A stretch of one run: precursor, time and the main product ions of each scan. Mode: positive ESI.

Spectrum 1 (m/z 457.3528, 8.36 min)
133.084 (6), 167.005 (11), 196.051 (6), 202.029 (6), 253.078 (9), 282.166 (6), 308.150 (6), 328.178 (6), 338.124 (7), 341.198 (7), 342.177 (6), 364.182 (7), 439.323 (6), 457.349 (100)

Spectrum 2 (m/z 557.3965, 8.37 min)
107.081 (10), 220.094 (15), 222.101 (11), 277.117 (12), 292.146 (11), 305.254 (12), 495.349 (13), 496.341 (11), 509.782 (11), 514.954 (11), 525.364 (34), 526.370 (13), 555.328 (21), 557.393 (100)

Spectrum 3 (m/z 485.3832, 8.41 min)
130.066 (9), 164.117 (7), 187.106 (9), 210.139 (8), 223.157 (8), 230.151 (9), 283.166 (10), 308.252 (8), 309.224 (10), 313.184 (7), 394.063 (7), 425.315 (10), 427.719 (11), 485.380 (100)

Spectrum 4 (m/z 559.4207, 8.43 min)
107.052 (7), 203.131 (8), 285.276 (14), 292.098 (8), 315.658 (7), 335.272 (7), 419.217 (8), 438.718 (8), 446.805 (6), 477.416 (10), 520.346 (7), 533.247 (7), 557.394 (20), 559.418 (100)

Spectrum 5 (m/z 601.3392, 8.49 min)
123.087 (8), 142.940 (6), 168.082 (7), 236.147 (6), 288.108 (7), 363.215 (6), 371.289 (6), 406.872 (7), 423.345 (13), 439.329 (9), 481.385 (85), 482.389 (29), 599.359 (7), 601.337 (100)

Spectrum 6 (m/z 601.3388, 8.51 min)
144.944 (5), 203.985 (5), 213.965 (5), 308.278 (5), 411.296 (6), 423.343 (14), 424.350 (12), 481.384 (61), 482.388 (23), 483.386 (5), 521.378 (8), 527.115 (5), 598.461 (8), 601.335 (100)

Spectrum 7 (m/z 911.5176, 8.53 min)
178.163 (13), 315.103 (24), 543.293 (14), 545.303 (13), 553.227 (17), 569.300 (17), 593.250 (14), 657.280 (13), 714.386 (14), 823.407 (13), 878.506 (14), 907.478 (16), 909.497 (21), 911.508 (100)

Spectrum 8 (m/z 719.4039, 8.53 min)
156.076 (11), 163.106 (11), 203.210 (11), 243.146 (11), 301.112 (12), 313.283 (12), 447.322 (12), 519.269 (11), 524.742 (12), 533.251 (11), 584.352 (14), 599.460 (12), 716.530 (12), 719.394 (100)

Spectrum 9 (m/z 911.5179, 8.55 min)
105.072 (16), 203.184 (15), 315.110 (15), 369.152 (15), 387.124 (15), 429.157 (18), 545.314 (19), 553.221 (15), 634.312 (14), 657.281 (14), 783.378 (16), 825.429 (15), 909.488 (27), 911.509 (100)

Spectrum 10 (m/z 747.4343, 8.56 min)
133.059 (10), 206.134 (10), 301.199 (10), 421.261 (12), 463.230 (10), 508.219 (10), 625.246 (10), 625.405 (13), 627.478 (22), 661.756 (11), 682.311 (10), 703.396 (15), 726.992 (11), 747.429 (100)

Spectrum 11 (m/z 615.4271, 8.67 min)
155.071 (3), 241.183 (2), 295.181 (2), 376.175 (4), 430.907 (2), 536.478 (2), 584.910 (2), 606.860 (2), 611.384 (2), 612.406 (4), 612.914 (3), 613.398 (6), 613.517 (3), 615.422 (100)

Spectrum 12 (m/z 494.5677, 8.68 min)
220.938 (9), 249.157 (10), 250.123 (10), 267.159 (9), 270.311 (10), 285.267 (10), 288.923 (18), 351.185 (15), 357.237 (10), 380.325 (10), 388.269 (10), 408.355 (10), 412.245 (11), 494.566 (100)

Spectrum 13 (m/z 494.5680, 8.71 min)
105.068 (8), 151.099 (8), 158.965 (8), 159.107 (8), 189.115 (9), 211.149 (9), 242.250 (8), 288.926 (8), 300.284 (8), 424.195 (10), 431.242 (10), 450.372 (9), 453.409 (8), 494.566 (100)

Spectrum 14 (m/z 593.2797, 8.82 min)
135.047 (6), 389.214 (6), 417.751 (6), 445.217 (10), 460.231 (7), 461.235 (16), 462.233 (11), 473.169 (6), 505.218 (9), 533.253 (35), 534.252 (8), 564.220 (7), 591.381 (8), 593.275 (100)

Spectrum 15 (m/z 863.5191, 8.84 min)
315.104 (14), 369.151 (6), 497.310 (19), 498.309 (7), 569.328 (16), 570.332 (8), 623.375 (7), 624.380 (10), 665.387 (30), 666.393 (12), 817.473 (4), 829.507 (7), 845.500 (4), 863.513 (100)

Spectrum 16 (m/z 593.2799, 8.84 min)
160.125 (5), 431.190 (6), 447.216 (4), 460.230 (7), 461.237 (6), 492.241 (5), 505.231 (9), 506.223 (5), 533.257 (41), 534.257 (13), 564.243 (9), 565.279 (7), 566.291 (5), 593.275 (100)

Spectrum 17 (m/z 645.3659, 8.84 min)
158.966 (8), 211.113 (6), 226.954 (8), 261.162 (6), 295.160 (7), 331.202 (8), 471.353 (6), 481.382 (6), 525.414 (6), 527.435 (6), 565.396 (6), 628.449 (6), 643.342 (7), 645.359 (100)

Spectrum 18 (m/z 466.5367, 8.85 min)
118.136 (10), 154.130 (10), 229.110 (8), 242.289 (10), 293.050 (8), 305.219 (8), 327.169 (9), 327.223 (8), 331.003 (9), 428.811 (9), 431.242 (8), 450.122 (12), 451.364 (8), 466.533 (100)

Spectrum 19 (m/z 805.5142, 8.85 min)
173.096 (18), 215.146 (16), 235.150 (16), 288.922 (13), 295.172 (14), 313.179 (13), 313.274 (100), 422.234 (20), 451.344 (16), 625.444 (20), 626.446 (16), 627.477 (17), 771.522 (18), 805.517 (52)

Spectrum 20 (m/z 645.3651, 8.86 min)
300.181 (5), 302.146 (5), 313.275 (7), 359.175 (5), 387.187 (5), 422.240 (5), 525.407 (6), 525.449 (5), 625.470 (5), 629.464 (7), 631.298 (5), 642.469 (9), 643.427 (6), 645.362 (100)

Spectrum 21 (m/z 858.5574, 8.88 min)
313.271 (23), 315.106 (21), 409.143 (14), 497.309 (47), 498.310 (14), 569.331 (34), 623.368 (19), 624.380 (22), 665.386 (100), 666.387 (33), 705.417 (47), 799.456 (20), 817.463 (19), 858.568 (16)

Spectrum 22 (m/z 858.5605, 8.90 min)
185.041 (21), 301.091 (17), 313.272 (29), 315.109 (36), 369.151 (21), 497.307 (51), 569.328 (30), 623.382 (17), 624.381 (16), 665.383 (98), 666.382 (15), 705.415 (100), 706.424 (28), 817.471 (17)

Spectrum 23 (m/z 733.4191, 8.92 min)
169.105 (10), 235.150 (10), 247.144 (9), 270.153 (10), 287.149 (11), 287.733 (10), 313.269 (15), 314.293 (15), 433.219 (10), 497.316 (9), 664.841 (12), 713.451 (10), 731.460 (12), 733.416 (100)

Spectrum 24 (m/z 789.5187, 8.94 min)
111.082 (11), 211.109 (15), 277.181 (17), 295.168 (18), 297.190 (11), 313.271 (100), 314.273 (21), 341.265 (12), 351.220 (12), 569.417 (11), 627.454 (40), 771.499 (15), 787.489 (20), 787.536 (12)

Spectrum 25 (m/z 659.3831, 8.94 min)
157.072 (7), 165.128 (7), 193.127 (8), 198.951 (9), 215.146 (8), 280.130 (7), 302.208 (7), 335.264 (7), 337.282 (8), 405.259 (8), 422.229 (9), 539.428 (51), 540.433 (10), 659.378 (100)

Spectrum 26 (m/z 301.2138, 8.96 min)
95.084 (8), 166.173 (9), 236.140 (8), 239.238 (13), 240.242 (8), 257.244 (36), 258.251 (83), 259.253 (14), 260.159 (9), 275.256 (13), 276.262 (17), 277.266 (9), 291.696 (8), 301.211 (100)

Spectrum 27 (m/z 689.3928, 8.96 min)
171.121 (2), 285.273 (2), 293.170 (2), 326.208 (2), 356.141 (2), 473.204 (3), 482.397 (2), 569.442 (5), 571.372 (2), 579.444 (4), 585.430 (2), 686.437 (3), 687.391 (2), 689.386 (100)

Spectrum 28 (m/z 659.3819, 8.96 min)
257.248 (4), 273.195 (3), 301.210 (5), 313.205 (5), 404.348 (3), 413.848 (6), 422.360 (5), 481.384 (15), 539.426 (65), 540.429 (26), 541.435 (11), 542.446 (4), 563.376 (4), 659.378 (100)

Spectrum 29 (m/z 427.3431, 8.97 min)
165.066 (9), 195.112 (9), 197.133 (9), 201.110 (9), 225.130 (10), 226.954 (9), 247.079 (9), 257.249 (15), 294.224 (9), 295.193 (21), 314.210 (11), 335.188 (11), 354.234 (14), 427.340 (100)

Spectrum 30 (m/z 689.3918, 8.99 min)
113.111 (3), 137.830 (3), 142.080 (3), 145.066 (3), 199.110 (4), 279.168 (3), 291.156 (4), 301.211 (3), 313.272 (3), 357.178 (4), 569.439 (6), 686.429 (3), 687.429 (3), 689.386 (100)

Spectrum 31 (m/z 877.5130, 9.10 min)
195.060 (10), 487.234 (9), 543.292 (19), 544.298 (9), 669.367 (8), 749.430 (15), 750.438 (11), 751.428 (8), 789.448 (13), 807.463 (15), 831.467 (32), 832.468 (15), 833.485 (9), 877.505 (100)

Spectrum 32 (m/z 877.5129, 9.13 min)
301.088 (4), 445.254 (4), 529.243 (4), 543.292 (9), 544.301 (5), 615.312 (6), 710.397 (4), 749.423 (11), 750.428 (8), 831.466 (20), 832.465 (20), 860.498 (5), 875.537 (4), 877.508 (100)

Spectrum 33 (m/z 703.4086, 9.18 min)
191.067 (8), 237.111 (8), 313.287 (8), 343.190 (8), 393.187 (8), 430.911 (11), 433.274 (10), 480.280 (9), 602.393 (9), 699.478 (14), 699.973 (17), 700.030 (9), 700.457 (10), 703.404 (100)

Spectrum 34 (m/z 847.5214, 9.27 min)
315.103 (11), 430.168 (8), 497.310 (17), 498.309 (8), 499.270 (8), 569.337 (10), 625.359 (14), 705.420 (9), 706.436 (10), 759.436 (11), 760.425 (9), 761.432 (9), 845.501 (31), 847.512 (100)

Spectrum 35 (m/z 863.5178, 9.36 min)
301.088 (10), 373.110 (11), 497.307 (18), 498.308 (8), 569.330 (10), 583.346 (8), 665.388 (8), 666.400 (7), 719.432 (8), 829.505 (11), 832.520 (10), 845.505 (8), 861.514 (12), 863.511 (100)

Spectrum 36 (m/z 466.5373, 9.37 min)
109.100 (6), 161.061 (7), 177.090 (13), 191.174 (7), 194.088 (8), 217.120 (8), 283.173 (6), 297.215 (6), 338.383 (7), 355.169 (7), 383.148 (6), 451.305 (6), 464.340 (7), 466.535 (100)

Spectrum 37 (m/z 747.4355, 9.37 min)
165.067 (9), 189.102 (9), 255.150 (9), 298.865 (8), 342.202 (8), 347.202 (8), 455.290 (9), 466.538 (8), 495.576 (9), 497.315 (9), 614.365 (8), 639.949 (12), 745.452 (9), 747.429 (100)

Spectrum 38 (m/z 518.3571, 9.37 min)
145.107 (23), 173.136 (28), 191.108 (29), 243.133 (24), 258.185 (31), 270.312 (29), 312.195 (24), 337.254 (27), 375.257 (26), 390.245 (26), 409.266 (34), 500.355 (100), 501.350 (24), 518.362 (42)

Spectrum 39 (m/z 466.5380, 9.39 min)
163.073 (11), 199.150 (7), 213.107 (10), 242.286 (7), 242.938 (11), 267.094 (8), 271.260 (9), 302.807 (9), 338.380 (9), 410.352 (9), 428.440 (8), 438.409 (10), 463.303 (9), 466.534 (100)

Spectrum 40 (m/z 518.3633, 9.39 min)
107.087 (22), 144.070 (27), 217.156 (25), 223.023 (24), 230.111 (21), 238.126 (20), 270.314 (33), 274.087 (21), 337.249 (48), 355.292 (21), 452.345 (20), 472.351 (29), 500.348 (35), 518.356 (100)

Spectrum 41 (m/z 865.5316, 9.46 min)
301.092 (14), 315.097 (9), 497.309 (24), 570.345 (8), 626.353 (13), 627.365 (10), 665.384 (27), 666.391 (14), 694.510 (8), 719.404 (8), 777.431 (8), 845.496 (9), 863.514 (54), 865.526 (100)

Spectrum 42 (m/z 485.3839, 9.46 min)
183.117 (8), 221.045 (9), 260.156 (8), 275.182 (9), 293.095 (10), 310.260 (11), 356.261 (8), 356.325 (10), 374.271 (11), 403.746 (10), 433.265 (8), 439.373 (8), 481.021 (9), 485.379 (100)

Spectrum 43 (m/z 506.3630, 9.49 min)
184.889 (8), 256.251 (8), 288.926 (10), 289.254 (8), 305.240 (8), 348.252 (8), 406.748 (8), 414.195 (9), 420.249 (10), 429.273 (8), 439.135 (8), 490.377 (11), 492.354 (8), 506.361 (100)

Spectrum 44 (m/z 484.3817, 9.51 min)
130.123 (11), 197.132 (17), 337.252 (31), 338.254 (10), 356.258 (42), 357.258 (13), 374.269 (40), 438.373 (19), 466.368 (100), 467.372 (37), 468.374 (13), 481.299 (10), 482.288 (14), 484.379 (70)

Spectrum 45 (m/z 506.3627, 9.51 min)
177.089 (4), 219.067 (4), 227.069 (4), 258.125 (5), 284.293 (4), 326.906 (4), 437.252 (4), 462.373 (5), 466.165 (4), 473.443 (4), 475.290 (4), 503.307 (5), 504.310 (6), 506.361 (100)

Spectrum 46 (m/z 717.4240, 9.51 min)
332.200 (8), 393.163 (12), 498.227 (8), 498.894 (8), 523.630 (8), 539.433 (14), 556.245 (7), 563.403 (8), 597.396 (9), 597.466 (54), 598.474 (18), 686.430 (8), 715.458 (12), 717.420 (100)

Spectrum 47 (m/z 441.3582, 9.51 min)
160.060 (8), 167.003 (9), 180.047 (8), 185.021 (7), 264.913 (9), 265.049 (8), 307.278 (8), 314.164 (9), 321.135 (7), 355.717 (7), 386.815 (9), 389.132 (7), 433.245 (7), 441.352 (100)

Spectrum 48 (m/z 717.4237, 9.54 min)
117.072 (6), 125.067 (7), 138.097 (7), 289.149 (6), 307.271 (6), 309.122 (6), 348.193 (6), 389.164 (6), 504.368 (6), 597.470 (50), 598.474 (14), 681.013 (6), 715.481 (10), 717.422 (100)

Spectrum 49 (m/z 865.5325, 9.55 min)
397.321 (11), 441.166 (14), 497.303 (31), 625.352 (100), 626.358 (11), 653.375 (15), 679.409 (11), 697.377 (11), 777.439 (14), 780.447 (14), 831.519 (24), 833.540 (11), 863.514 (59), 865.526 (92)

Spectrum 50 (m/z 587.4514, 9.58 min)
160.077 (5), 221.163 (5), 224.109 (5), 249.142 (4), 261.165 (4), 305.229 (5), 316.978 (5), 418.414 (4), 430.374 (4), 468.298 (5), 506.376 (6), 522.351 (5), 585.412 (15), 587.447 (100)

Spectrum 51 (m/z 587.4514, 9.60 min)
149.092 (7), 228.025 (6), 243.050 (8), 335.141 (7), 335.213 (7), 455.301 (7), 465.783 (6), 505.123 (6), 533.555 (6), 570.497 (7), 572.481 (7), 585.353 (10), 585.408 (12), 587.448 (100)

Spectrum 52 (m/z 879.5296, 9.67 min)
217.095 (13), 271.070 (13), 336.920 (14), 525.297 (13), 545.301 (13), 617.324 (21), 671.365 (14), 711.369 (13), 752.401 (13), 794.437 (14), 875.537 (15), 877.501 (41), 877.552 (21), 879.519 (100)

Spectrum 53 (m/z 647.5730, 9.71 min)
105.072 (9), 139.034 (11), 162.938 (10), 220.125 (8), 226.950 (10), 304.155 (8), 411.299 (7), 442.873 (8), 473.139 (9), 505.333 (7), 508.380 (8), 643.916 (9), 646.029 (9), 647.568 (100)

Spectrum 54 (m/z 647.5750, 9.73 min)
163.070 (7), 313.267 (7), 319.129 (9), 334.310 (7), 391.156 (7), 429.367 (8), 461.338 (8), 512.857 (7), 515.369 (8), 530.355 (7), 577.353 (7), 643.937 (7), 645.435 (7), 647.568 (100)

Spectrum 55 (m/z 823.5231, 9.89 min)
129.092 (10), 152.128 (9), 257.246 (9), 313.277 (9), 415.148 (8), 494.561 (12), 495.573 (12), 496.569 (12), 497.311 (13), 497.394 (9), 569.314 (9), 687.468 (9), 820.594 (9), 823.518 (100)

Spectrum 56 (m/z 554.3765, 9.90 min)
91.969 (9), 167.106 (9), 216.913 (9), 227.108 (8), 232.133 (12), 254.146 (10), 316.192 (8), 353.228 (8), 421.911 (9), 509.305 (10), 534.562 (10), 543.889 (9), 552.767 (9), 554.372 (100)

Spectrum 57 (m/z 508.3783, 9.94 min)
152.912 (6), 226.950 (5), 238.904 (4), 254.095 (4), 256.302 (4), 286.313 (4), 288.929 (4), 464.377 (5), 465.400 (6), 488.831 (4), 490.862 (4), 506.282 (5), 506.348 (8), 508.374 (100)

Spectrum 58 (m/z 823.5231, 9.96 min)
277.180 (1), 314.272 (1), 349.198 (4), 496.374 (1), 497.309 (4), 498.307 (2), 499.305 (1), 567.278 (5), 568.280 (2), 569.278 (1), 661.465 (1), 820.524 (1), 821.455 (1), 823.517 (100)

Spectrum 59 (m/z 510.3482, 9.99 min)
183.083 (12), 191.069 (11), 311.099 (13), 329.239 (17), 388.206 (13), 419.209 (11), 474.453 (12), 492.477 (11), 492.544 (13), 507.408 (11), 507.856 (11), 508.375 (25), 508.581 (100), 510.345 (60)

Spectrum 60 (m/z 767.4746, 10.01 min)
273.158 (4), 336.924 (4), 489.250 (8), 498.893 (7), 519.290 (9), 520.297 (7), 544.961 (4), 600.418 (4), 634.867 (5), 763.526 (5), 764.505 (4), 765.420 (6), 765.529 (8), 767.468 (100)

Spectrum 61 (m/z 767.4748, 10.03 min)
221.078 (9), 221.931 (8), 229.119 (12), 316.146 (8), 338.190 (8), 491.243 (11), 492.868 (8), 498.896 (10), 519.287 (13), 593.378 (9), 599.429 (9), 764.479 (10), 765.513 (12), 767.470 (100)

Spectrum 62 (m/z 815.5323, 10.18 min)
183.142 (5), 313.271 (7), 314.275 (7), 344.876 (5), 387.153 (5), 475.339 (5), 497.305 (21), 498.314 (6), 559.234 (5), 559.289 (10), 588.521 (5), 753.476 (5), 813.551 (5), 815.524 (100)

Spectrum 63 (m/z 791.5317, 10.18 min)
199.112 (10), 253.195 (11), 257.248 (12), 313.274 (100), 314.275 (26), 373.234 (15), 475.323 (22), 571.433 (28), 573.453 (15), 611.462 (30), 612.470 (13), 629.469 (30), 773.514 (15), 787.529 (10)

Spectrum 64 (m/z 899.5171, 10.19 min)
259.078 (49), 299.070 (52), 362.173 (41), 537.308 (32), 575.280 (100), 576.285 (59), 597.262 (40), 703.433 (26), 785.480 (65), 787.491 (25), 831.518 (73), 832.521 (60), 853.501 (54), 897.565 (32)

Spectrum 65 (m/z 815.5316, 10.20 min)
137.132 (3), 158.114 (3), 239.233 (4), 341.207 (4), 457.222 (3), 497.307 (17), 498.306 (6), 499.320 (5), 559.292 (11), 560.291 (5), 561.326 (3), 745.483 (3), 813.535 (5), 815.526 (100)

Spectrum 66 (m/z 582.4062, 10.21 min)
114.130 (7), 142.943 (6), 149.099 (8), 181.066 (6), 313.272 (12), 317.237 (6), 400.744 (6), 526.845 (6), 539.275 (6), 575.275 (7), 579.412 (11), 579.944 (7), 580.431 (7), 582.400 (100)

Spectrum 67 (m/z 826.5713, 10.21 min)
315.103 (25), 373.115 (22), 387.124 (16), 497.307 (100), 569.327 (20), 663.408 (53), 664.412 (18), 703.435 (37), 704.446 (28), 743.471 (15), 745.445 (24), 785.479 (77), 786.482 (16), 813.509 (43)

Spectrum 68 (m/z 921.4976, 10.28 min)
111.044 (25), 160.973 (24), 259.077 (36), 260.085 (24), 263.137 (26), 299.068 (100), 361.171 (34), 362.179 (27), 413.274 (25), 495.301 (79), 537.305 (31), 575.280 (52), 605.283 (23), 606.284 (32)

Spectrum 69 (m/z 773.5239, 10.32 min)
157.102 (11), 283.206 (19), 313.273 (100), 314.276 (28), 430.915 (12), 475.321 (35), 611.462 (17), 613.481 (83), 614.485 (26), 655.506 (23), 656.515 (11), 739.511 (12), 755.499 (13), 773.520 (73)

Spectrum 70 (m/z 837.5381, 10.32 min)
226.952 (20), 316.104 (10), 362.922 (9), 497.311 (12), 499.306 (9), 581.291 (15), 702.859 (10), 706.419 (12), 707.421 (28), 708.423 (9), 833.529 (26), 834.535 (27), 835.528 (10), 837.532 (100)

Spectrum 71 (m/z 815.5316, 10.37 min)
185.047 (4), 226.952 (4), 239.238 (6), 301.095 (5), 313.271 (7), 339.189 (9), 475.322 (5), 497.309 (36), 498.314 (16), 557.273 (6), 558.285 (6), 565.299 (4), 813.511 (56), 815.526 (100)

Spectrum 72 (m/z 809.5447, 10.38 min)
314.281 (35), 339.198 (41), 354.202 (42), 391.236 (36), 497.309 (91), 533.293 (36), 540.913 (44), 557.263 (66), 569.329 (42), 611.468 (45), 805.589 (71), 806.525 (44), 807.528 (75), 809.550 (100)

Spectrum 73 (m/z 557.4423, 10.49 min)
197.128 (8), 216.916 (7), 233.125 (7), 298.150 (7), 298.315 (7), 304.126 (10), 305.160 (8), 443.333 (7), 453.744 (8), 554.852 (7), 555.346 (8), 555.390 (8), 555.443 (7), 557.440 (100)

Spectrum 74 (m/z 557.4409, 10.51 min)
142.083 (7), 158.962 (6), 162.101 (5), 207.133 (5), 270.291 (6), 281.271 (5), 304.135 (5), 373.198 (7), 443.333 (8), 554.364 (5), 554.473 (6), 555.363 (6), 555.425 (10), 557.439 (100)

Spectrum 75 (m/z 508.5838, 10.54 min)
186.182 (11), 254.295 (9), 256.267 (20), 270.979 (9), 282.333 (11), 326.338 (9), 439.152 (9), 462.429 (11), 490.553 (9), 501.778 (10), 505.367 (13), 506.206 (9), 506.583 (9), 508.578 (100)

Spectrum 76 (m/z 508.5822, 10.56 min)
151.033 (5), 226.953 (8), 256.268 (11), 256.298 (5), 269.291 (5), 284.296 (8), 306.893 (9), 308.884 (4), 489.813 (5), 492.362 (6), 493.396 (5), 505.799 (12), 506.291 (6), 508.578 (100)

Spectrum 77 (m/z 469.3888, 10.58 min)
114.092 (2), 226.958 (2), 244.293 (2), 299.195 (2), 348.702 (2), 394.123 (2), 425.336 (2), 427.288 (2), 466.307 (2), 466.534 (35), 467.301 (2), 467.537 (27), 467.792 (2), 469.387 (100)

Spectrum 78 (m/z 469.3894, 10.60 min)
172.125 (2), 200.949 (1), 226.950 (1), 249.186 (1), 332.826 (2), 377.211 (1), 381.825 (2), 408.363 (2), 466.533 (39), 467.309 (2), 467.375 (2), 467.537 (22), 467.794 (2), 469.386 (100)

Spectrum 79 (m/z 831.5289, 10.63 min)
313.275 (17), 497.309 (35), 498.315 (18), 569.322 (14), 577.302 (12), 625.354 (28), 626.356 (35), 663.411 (36), 665.389 (14), 667.402 (11), 745.449 (35), 746.457 (16), 815.526 (12), 831.525 (100)

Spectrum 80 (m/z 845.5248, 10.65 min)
158.965 (5), 163.060 (5), 226.949 (6), 297.249 (7), 301.088 (7), 543.287 (25), 544.296 (7), 545.305 (6), 759.466 (6), 760.472 (5), 764.739 (5), 816.060 (12), 841.528 (6), 845.513 (100)

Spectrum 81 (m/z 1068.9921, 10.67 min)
226.954 (17), 331.111 (8), 363.203 (9), 522.455 (8), 522.593 (100), 523.596 (33), 523.720 (9), 575.169 (12), 615.361 (9), 845.529 (11), 868.514 (9), 873.419 (10), 953.753 (11), 1022.399 (9)

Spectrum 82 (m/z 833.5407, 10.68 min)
315.100 (7), 497.310 (15), 569.334 (7), 625.354 (14), 626.356 (8), 663.405 (16), 704.436 (6), 705.416 (8), 713.546 (7), 745.447 (40), 746.452 (16), 747.456 (8), 831.522 (58), 833.531 (100)

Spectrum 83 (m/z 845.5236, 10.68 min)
91.059 (7), 183.065 (7), 226.951 (7), 227.954 (6), 359.252 (6), 403.074 (6), 405.295 (9), 408.262 (6), 543.291 (57), 544.296 (8), 706.559 (10), 815.552 (7), 816.076 (9), 845.517 (100)

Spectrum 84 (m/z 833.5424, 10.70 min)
226.953 (6), 497.307 (16), 498.315 (4), 569.329 (5), 625.352 (6), 663.405 (11), 664.412 (5), 703.429 (4), 745.448 (25), 746.451 (15), 747.450 (4), 815.528 (7), 831.521 (17), 833.535 (100)

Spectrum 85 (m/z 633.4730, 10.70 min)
158.962 (11), 192.149 (7), 226.951 (25), 313.278 (9), 362.923 (31), 379.390 (9), 381.202 (8), 430.910 (29), 498.896 (16), 574.411 (8), 615.682 (7), 630.567 (7), 631.434 (17), 633.468 (100)

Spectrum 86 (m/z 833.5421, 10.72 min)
226.950 (13), 301.092 (10), 315.102 (10), 430.914 (10), 569.323 (10), 625.354 (18), 663.407 (20), 664.409 (12), 705.411 (15), 745.444 (16), 746.455 (14), 815.522 (11), 831.518 (35), 833.533 (100)

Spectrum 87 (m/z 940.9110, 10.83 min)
141.131 (8), 163.147 (7), 185.094 (6), 226.952 (30), 273.182 (6), 285.153 (8), 332.820 (6), 354.157 (7), 433.336 (8), 441.315 (8), 487.367 (8), 522.596 (100), 523.600 (36), 524.603 (13)

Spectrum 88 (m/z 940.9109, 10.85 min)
226.951 (24), 242.926 (7), 329.109 (10), 395.170 (13), 479.556 (8), 498.920 (8), 522.599 (100), 523.600 (44), 524.608 (11), 557.415 (8), 681.444 (9), 772.311 (8), 817.797 (7), 823.767 (8)

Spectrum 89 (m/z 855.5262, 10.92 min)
226.951 (30), 243.941 (11), 259.081 (20), 281.056 (14), 302.202 (10), 315.155 (17), 438.504 (30), 441.298 (100), 442.303 (31), 481.292 (10), 537.302 (16), 841.557 (16), 852.821 (14), 853.556 (11)

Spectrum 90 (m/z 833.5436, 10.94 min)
226.951 (18), 315.105 (14), 430.914 (11), 441.178 (12), 497.311 (24), 566.891 (14), 569.327 (35), 577.295 (11), 624.385 (19), 625.350 (13), 665.392 (11), 667.405 (10), 747.463 (11), 833.533 (100)

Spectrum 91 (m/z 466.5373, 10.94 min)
146.115 (7), 154.160 (7), 213.102 (6), 242.284 (6), 261.046 (6), 286.172 (9), 339.905 (6), 347.176 (6), 362.933 (6), 433.174 (6), 462.280 (6), 464.539 (6), 464.778 (7), 466.536 (100)

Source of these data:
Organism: Cyanobacteria
Instrument: maXis
Study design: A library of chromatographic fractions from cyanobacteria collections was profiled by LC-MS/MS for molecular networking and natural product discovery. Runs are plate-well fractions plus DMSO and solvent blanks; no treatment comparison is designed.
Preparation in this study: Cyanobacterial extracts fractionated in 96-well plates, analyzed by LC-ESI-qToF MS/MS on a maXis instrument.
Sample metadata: method: LC-ESI-qToF MS/MS, maXis
Data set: Cyanobacteria
Repository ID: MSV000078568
